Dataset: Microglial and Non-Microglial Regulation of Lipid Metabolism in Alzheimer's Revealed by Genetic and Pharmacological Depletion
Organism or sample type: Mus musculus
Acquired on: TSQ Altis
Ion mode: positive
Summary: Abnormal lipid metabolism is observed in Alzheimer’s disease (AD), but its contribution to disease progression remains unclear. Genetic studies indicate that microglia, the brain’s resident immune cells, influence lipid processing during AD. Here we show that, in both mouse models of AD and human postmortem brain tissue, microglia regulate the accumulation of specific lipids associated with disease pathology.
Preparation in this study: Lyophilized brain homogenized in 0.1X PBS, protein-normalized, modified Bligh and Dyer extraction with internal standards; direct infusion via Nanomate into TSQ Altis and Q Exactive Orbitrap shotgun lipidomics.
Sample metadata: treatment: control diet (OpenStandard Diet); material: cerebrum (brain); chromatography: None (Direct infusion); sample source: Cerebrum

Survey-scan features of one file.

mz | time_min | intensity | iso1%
578.4 | 0.08 | 3.9e5 | -
846.2 | 0.10 | 2.9e5 | -
583.9 | 0.12 | 4.2e5 | -
531.1 | 0.15 | 2.7e5 | -
852.2 | 0.17 | 2.6e5 | -
703.3 | 0.17 | 2.4e5 | -
947.1 | 0.17 | 2.3e5 | -
892.5 | 0.18 | 4.5e5 | -
891.8 | 0.18 | 4.4e5 | -
921.5 | 0.18 | 2.5e5 | -
912.2 | 0.18 | 2.3e5 | -
998.7 | 0.20 | 2.5e5 | -
642.7 | 0.22 | 4.6e5 | -
642.0 | 0.22 | 2.6e5 | -
952.0 | 0.22 | 2.2e5 | -
885.7 | 0.23 | 5.7e5 | -
595.8 | 0.25 | 3.5e5 | -
920.9 | 0.25 | 2.3e5 | -
685.1 | 0.25 | 2.3e5 | -
700.4 | 0.27 | 1.1e6 | -
844.6 | 0.27 | 1.0e6 | 59
979.7 | 0.27 | 2.4e5 | -
763.7 | 0.28 | 1.1e6 | -
933.9 | 0.28 | 2.7e5 | -
971.2 | 0.28 | 2.3e5 | -
639.0 | 0.28 | 2.3e5 | -
893.2 | 0.30 | 3.9e5 | 59
850.9 | 0.30 | 3.5e5 | -
928.3 | 0.30 | 2.5e5 | -
636.9 | 0.30 | 2.5e5 | -
954.7 | 0.30 | 2.3e5 | -
710.2 | 0.32 | 3.0e5 | -
827.3 | 0.32 | 2.6e5 | -
824.2 | 0.32 | 2.3e5 | -
577.1 | 0.33 | 3.1e5 | -
983.7 | 0.33 | 2.6e5 | -
979.1 | 0.33 | 2.3e5 | -
987.8 | 0.33 | 2.2e5 | -
702.6 | 0.35 | 8.6e5 | -
960.3 | 0.35 | 3.4e5 | -
